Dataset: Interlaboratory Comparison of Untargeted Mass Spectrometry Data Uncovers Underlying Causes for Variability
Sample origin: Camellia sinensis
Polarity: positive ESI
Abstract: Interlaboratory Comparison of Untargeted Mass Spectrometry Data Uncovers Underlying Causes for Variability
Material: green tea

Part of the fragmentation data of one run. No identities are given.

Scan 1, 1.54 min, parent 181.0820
97.9692 999
98.9667 77
100.9333 126
107.0509 61
110.0717 60
113.9651 105
135.0453 195
135.0677 64
137.0832 119
138.0671 143
139.0015 77
141.9599 450
163.0387 485
163.0629 249

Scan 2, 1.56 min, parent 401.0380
139.0380 88
221.9608 137
285.0078 57
304.0042 89
317.9812 112
330.9919 268
331.9943 148
332.9999 85
335.0050 207
342.9882 77
359.9929 999
360.9992 454
362.0049 55
363.0051 45

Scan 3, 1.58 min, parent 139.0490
60.9905 120
76.9982 268
79.0197 114
83.0457 89
93.0299 95
96.9645 186
97.9666 175
98.9605 999
98.9854 182
100.9576 349
102.0132 867
111.0448 326
116.0070 97
121.0295 375

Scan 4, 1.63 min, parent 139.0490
60.9847 169
76.9978 85
86.0047 252
96.9614 60
97.9750 92
97.9958 80
98.9614 999
98.9860 98
100.9561 272
102.0135 777
107.0016 139
121.0288 102
121.0735 68
121.9720 89

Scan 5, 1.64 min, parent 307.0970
139.0401 999
140.0416 153
151.0434 85
163.0411 147
168.9163 131
169.0498 56
181.0489 151
204.9834 53
207.9433 248
223.0590 54
230.9021 78
230.9170 177
232.9091 50
248.9718 78

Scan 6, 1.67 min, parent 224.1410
79.0551 50
91.0536 27
93.0703 332
97.9698 103
100.1115 30
101.9509 135
113.9622 43
119.0530 27
121.0640 299
138.9717 36
141.9589 78
165.0551 999
166.0595 82
182.9616 23

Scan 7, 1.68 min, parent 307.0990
135.0428 50
139.0399 999
140.0398 61
151.0398 53
163.0404 182
168.9190 127
169.0471 34
169.0599 35
180.9558 37
181.0490 62
184.9095 69
228.9115 50
230.9100 325
232.9082 72

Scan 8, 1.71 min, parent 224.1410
58.0658 30
79.0546 75
93.0713 277
97.9656 84
97.9732 64
101.9508 155
119.0510 54
121.0663 249
122.0666 31
141.9578 71
165.0559 999
166.0585 194
167.9140 30
182.9635 45

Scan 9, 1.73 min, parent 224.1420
60.0805 56
79.0549 116
91.0550 58
93.0702 336
97.9693 203
101.9507 151
121.0644 401
138.9704 41
141.9613 142
165.0559 999
166.0508 340
167.0578 48
182.9564 53
183.9565 38

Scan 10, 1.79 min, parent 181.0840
56.9421 41
84.9602 32
95.9717 40
96.0559 59
97.9694 999
98.9613 94
98.9726 69
100.9311 94
113.9629 81
124.0515 933
125.0527 56
137.0803 29
139.0015 78
141.9584 495

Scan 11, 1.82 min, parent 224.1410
58.0656 27
60.0799 34
79.0529 74
91.0536 25
93.0698 277
97.9689 215
101.9505 128
119.0487 45
121.0652 300
141.9384 50
141.9578 160
163.0364 25
165.0551 999
166.0589 95

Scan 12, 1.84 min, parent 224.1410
60.0807 37
79.0551 90
93.0702 355
94.0741 49
97.9690 191
101.9511 144
119.0508 42
121.0649 313
137.9641 44
141.9594 131
142.9560 37
165.0552 999
166.0561 100
182.9631 35

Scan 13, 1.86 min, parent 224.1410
79.0545 66
88.0201 28
91.0550 34
93.0713 401
97.9689 187
101.9510 139
113.9644 33
119.0506 61
121.0649 396
137.9643 32
141.9609 106
165.0556 999
166.0565 101
182.9624 45

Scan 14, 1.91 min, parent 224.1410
58.0649 35
79.0546 56
93.0707 404
97.9695 198
103.0544 30
121.0647 380
137.9662 41
141.9590 145
159.0430 60
165.0551 999
166.0579 145
176.9870 31
177.0550 91
182.0234 37

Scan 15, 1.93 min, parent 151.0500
70.9426 69
72.9375 525
79.0529 41
95.0495 42
105.0331 36
107.0462 39
111.9688 88
113.9640 999
123.0449 734
124.0477 67
125.0598 37
133.0291 373
134.0303 47
135.0464 71

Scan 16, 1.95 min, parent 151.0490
70.9422 25
70.9578 25
72.9373 381
77.0357 13
111.9694 69
111.9846 25
113.9643 999
123.0444 123
124.0491 15
125.0582 14
132.9391 16
133.0300 66
134.0350 14
135.0439 15

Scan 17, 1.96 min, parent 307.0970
123.0439 19
139.0397 999
140.0430 88
141.0445 13
151.0397 61
153.0542 12
163.0392 104
164.0440 12
169.0499 43
181.0500 101
195.0652 28
223.0601 35
247.0606 27
289.0701 17

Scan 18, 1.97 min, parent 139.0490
60.9868 87
68.9952 86
80.9447 129
80.9733 79
86.0038 233
93.0349 183
97.9932 90
98.9607 631
98.9849 294
100.9570 235
102.0135 999
111.0440 393
120.0226 114
121.0291 411

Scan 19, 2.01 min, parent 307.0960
127.0386 11
139.0392 999
140.0427 96
141.0468 11
151.0393 50
153.0552 12
163.0389 123
169.0494 55
181.0495 117
195.0623 29
223.0598 26
230.9125 35
232.0259 25
289.0660 13

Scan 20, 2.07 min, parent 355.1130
89.0407 53
128.0107 46
135.0478 58
145.0235 63
163.0390 999
164.0459 87
168.8759 56
176.9656 68
246.0460 57
272.9203 56
299.2260 41
314.9915 225
315.0475 46
316.0036 63

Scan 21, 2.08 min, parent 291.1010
123.0448 453
124.0480 42
139.0398 999
139.0735 26
140.0425 84
147.0449 166
151.0399 29
161.0602 25
163.0395 29
165.0553 215
169.0505 29
179.0704 24
207.0654 143
249.0752 27

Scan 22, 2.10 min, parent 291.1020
123.0449 437
124.0481 39
139.0399 999
139.0737 33
140.0432 78
147.0449 161
151.0400 29
161.0601 24
165.0552 212
169.0504 28
179.0713 25
207.0659 149
249.0755 24
273.0757 27

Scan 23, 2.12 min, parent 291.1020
123.0449 430
124.0489 39
139.0397 999
140.0427 82
147.0450 164
151.0391 32
161.0619 25
163.0385 21
165.0552 214
169.0498 29
207.0648 155
208.0676 23
249.0764 24
273.0759 29

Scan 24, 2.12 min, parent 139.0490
60.9873 145
67.0164 81
76.9991 92
79.0224 108
80.9438 156
86.0020 104
93.0349 218
96.9616 103
97.9684 114
98.9621 904
98.9837 196
100.9582 364
102.0131 999
111.0444 681

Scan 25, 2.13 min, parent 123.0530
77.0388 354
77.0445 89
78.0419 397
81.0359 138
81.0688 243
82.0149 69
83.0579 89
84.9587 136
95.0467 170
96.0917 81
103.9579 154
108.9588 69
109.0257 341
123.0549 999

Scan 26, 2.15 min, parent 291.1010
123.0449 523
124.0445 62
139.0385 999
140.0438 61
147.0453 165
156.0291 109
165.0346 79
165.0537 246
195.0337 70
207.0646 118
249.0064 122
251.0243 135
253.0700 93
275.0239 82

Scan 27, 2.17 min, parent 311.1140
193.0786 28
194.0806 999
195.0851 179
214.0600 131
223.0639 30
230.8901 28
232.9954 32
233.0313 46
249.0075 46
251.0228 201
251.9917 121
265.0519 40
269.2211 31
295.0131 38

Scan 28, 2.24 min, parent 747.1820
127.0395 169
139.0397 329
151.0397 193
163.0395 141
247.0599 359
271.0609 133
287.0555 199
289.0706 999
290.0741 187
301.0710 261
305.0664 176
409.0923 265
425.0860 185
427.1023 262

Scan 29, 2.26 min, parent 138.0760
69.0446 160
76.9994 27
83.0614 268
93.0342 30
96.9607 61
98.9621 295
98.9852 74
100.9582 69
109.0407 116
110.0720 999
111.0569 47
111.0747 89
122.0159 42
123.0430 185

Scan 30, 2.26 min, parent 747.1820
127.0399 313
139.0395 497
151.0404 280
247.0619 225
275.0550 369
287.0552 895
289.0702 999
301.0717 218
305.0665 664
317.0651 314
409.0908 346
425.0868 458
427.0998 265
443.0964 421

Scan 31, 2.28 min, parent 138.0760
69.0445 342
83.0600 256
96.9641 96
98.9617 485
98.9872 177
100.9584 156
109.0419 193
110.0714 999
111.0564 90
111.0765 113
116.0033 88
121.0280 92
123.0431 171
136.0531 77

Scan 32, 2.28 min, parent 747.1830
123.0443 374
127.0401 390
139.0397 263
179.0346 229
273.0759 259
275.0551 503
287.0548 999
289.0693 340
299.0550 257
305.0658 666
317.0670 349
409.0913 247
425.0869 709
443.0963 516

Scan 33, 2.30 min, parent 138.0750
65.0413 61
67.9937 61
69.0444 175
83.0598 242
86.0043 89
93.0334 61
96.9609 138
98.9615 879
98.9831 334
100.9584 152
110.0718 999
111.0517 204
121.9701 84
123.0424 180

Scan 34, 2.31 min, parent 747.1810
123.0419 290
127.0424 240
139.0393 579
275.0530 375
287.0547 817
289.0720 999
299.0561 266
305.0660 647
317.0654 316
409.0901 402
425.0879 662
427.1010 289
443.0993 751
579.1189 246

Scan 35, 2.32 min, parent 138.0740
65.0385 133
69.0442 122
80.9465 111
83.0609 325
86.0037 124
98.9611 875
98.9873 120
100.9570 207
110.0727 999
111.0446 328
111.0582 83
116.9683 109
121.0274 191
123.0443 196

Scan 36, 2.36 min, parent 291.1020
123.0448 436
124.0482 36
139.0399 999
139.0743 48
140.0430 80
147.0448 160
151.0394 31
161.0602 24
163.0396 25
165.0554 215
169.0502 29
207.0656 144
249.0764 27
273.0760 26

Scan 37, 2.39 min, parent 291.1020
123.0449 442
124.0481 38
139.0399 999
139.0742 47
140.0430 80
147.0450 164
151.0399 30
161.0606 25
163.0396 22
165.0555 210
169.0501 26
207.0657 148
249.0757 28
273.0754 28

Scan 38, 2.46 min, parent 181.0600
56.9400 32
95.9730 52
97.9696 999
98.9626 163
98.9748 52
100.9323 62
100.9570 43
101.9553 43
113.9638 82
139.0388 45
141.9592 329
142.9610 34
163.0382 146
164.0386 30

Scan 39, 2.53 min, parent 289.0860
123.0442 133
135.0444 27
139.0395 999
140.0442 70
147.0458 28
151.0399 42
163.0391 118
165.0551 59
179.0749 29
205.0509 74
206.9380 30
207.0648 51
208.9757 55
271.0602 31

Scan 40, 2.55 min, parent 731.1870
123.0440 354
127.0397 436
139.0397 346
151.0403 231
163.0397 205
247.0606 356
271.0596 337
275.0551 411
287.0565 274
289.0712 999
301.0711 425
409.0933 810
410.0934 234
427.1023 336

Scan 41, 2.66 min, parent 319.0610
100.1193 240
139.0363 437
147.0457 729
153.0191 830
154.9819 388
163.0390 268
175.9928 348
195.0273 224
196.9828 491
221.0244 371
251.0404 953
263.0336 267
281.0480 999
302.0317 298

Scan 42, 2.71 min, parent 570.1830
177.0574 20
205.0497 111
217.0485 19
238.1075 36
250.1077 999
251.1111 164
252.1118 21
262.1078 507
263.1107 70
327.0850 23
355.0811 34
400.1380 183
401.1419 54
418.1490 22

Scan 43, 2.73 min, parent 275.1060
107.0501 260
108.0535 18
121.0641 16
139.0397 999
140.0426 103
145.0656 30
149.0605 272
150.0629 33
163.0390 19
169.0488 34
173.0596 25
191.0706 167
192.0756 23
233.0812 30

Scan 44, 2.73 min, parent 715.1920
107.0501 263
123.0447 368
147.0447 328
231.0653 508
273.0764 999
274.0790 193
275.0561 440
285.0763 546
287.0549 391
393.0965 672
394.0974 210
409.0925 233
411.1072 261
579.1132 178

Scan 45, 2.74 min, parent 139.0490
53.0005 68
60.9856 108
65.0370 133
86.0040 142
93.0351 223
96.9600 100
97.9915 75
98.9622 776
98.9832 359
100.9575 206
102.0133 999
110.0709 70
111.0450 234
121.0298 492

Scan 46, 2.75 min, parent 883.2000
151.0400 106
153.0188 999
255.0649 195
271.0612 554
273.0732 110
287.0561 223
331.0455 273
393.0965 469
409.0923 551
410.0944 137
425.0863 137
441.0818 106
563.1193 310
564.1213 130

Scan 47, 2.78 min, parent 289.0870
111.0086 27
123.0438 48
137.0218 71
139.0394 999
140.0435 67
147.0459 27
151.0407 63
163.0396 177
165.0556 67
179.0697 69
205.0499 181
247.0604 38
261.0392 33
271.0594 53

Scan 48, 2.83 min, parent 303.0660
111.0089 62
133.0296 53
139.0395 137
151.0382 55
153.0184 370
153.0535 58
161.0237 72
177.0558 52
179.0344 999
180.0367 94
203.0346 122
269.0484 31
287.0551 147
288.0594 31

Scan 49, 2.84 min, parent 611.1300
85.0299 39
139.0395 481
140.0419 55
153.0185 999
154.0221 55
163.0407 54
195.0846 45
262.1091 105
289.0711 278
303.0491 362
304.0486 72
355.0839 35
400.1371 55
441.0868 126

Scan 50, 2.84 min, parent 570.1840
139.0397 58
217.0499 83
238.1078 159
250.1073 129
262.1079 999
263.1113 193
264.1132 24
327.0844 108
355.0820 260
356.0854 62
400.1397 632
401.1416 177
402.1411 24
418.1546 33

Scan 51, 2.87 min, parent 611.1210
139.0390 215
153.0206 302
154.0208 62
217.0518 142
262.1074 999
263.1098 189
289.0755 144
303.0486 377
304.0576 67
355.0782 280
400.1404 474
401.1405 57
404.0087 58
570.1558 92

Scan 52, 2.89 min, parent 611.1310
123.0350 217
139.0390 472
153.0189 461
262.1070 506
284.9518 291
289.0666 326
303.0519 999
304.0518 240
400.1373 202
403.9965 388
452.0257 233
462.0629 219
496.0050 639
574.0272 221

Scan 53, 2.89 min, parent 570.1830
205.0495 91
217.0497 28
238.1078 45
250.1076 999
251.1106 143
252.1105 24
262.1077 551
263.1096 103
327.0871 32
355.0806 55
400.1401 248
401.1419 58
402.1439 18
418.1506 21

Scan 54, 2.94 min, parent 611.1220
123.0435 435
139.0419 999
153.0215 387
273.0832 356
284.9543 298
289.0739 293
303.0431 505
303.0589 309
344.9670 302
404.0049 325
425.0842 197
440.0972 208
496.0107 400
611.1238 175

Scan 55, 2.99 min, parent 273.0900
123.0450 197
139.0396 999
151.0406 78
153.0189 28
163.0392 76
165.9380 32
179.9341 51
189.0546 49
195.9338 57
203.0701 102
215.0690 49
231.0652 174
255.0638 24
259.0583 105

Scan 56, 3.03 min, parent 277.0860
139.0395 999
140.0430 80
151.0395 86
163.0382 45
187.0746 12
189.0570 14
200.0471 15
203.0711 75
204.0747 16
215.0701 40
231.0645 176
232.0663 25
259.0599 98
260.0638 17

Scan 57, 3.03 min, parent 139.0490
86.0035 65
93.0324 54
96.0529 51
97.0298 63
97.9675 86
98.9617 869
98.9852 340
100.9565 381
102.0139 999
110.0705 67
111.0438 150
120.0251 67
121.0272 200
123.0461 62

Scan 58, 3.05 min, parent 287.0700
123.0452 167
139.0398 999
147.0443 68
163.0403 82
165.0515 67
204.9558 56
205.0491 145
206.9367 59
207.0709 74
208.9800 53
232.9765 58
241.0465 100
245.0444 54
255.1007 108

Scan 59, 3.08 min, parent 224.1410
79.0548 100
91.0527 27
93.0698 336
97.9685 132
101.9512 123
119.0509 37
121.0653 296
122.0684 27
137.9644 31
141.9591 84
142.9782 42
165.0550 999
166.0589 101
189.0857 35

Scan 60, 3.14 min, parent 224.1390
58.0648 31
79.0533 53
93.0703 308
94.0735 41
97.9689 144
101.9494 120
119.0509 30
121.0649 264
137.9652 37
138.9732 32
141.9588 138
165.0548 999
166.0589 103
210.0750 38
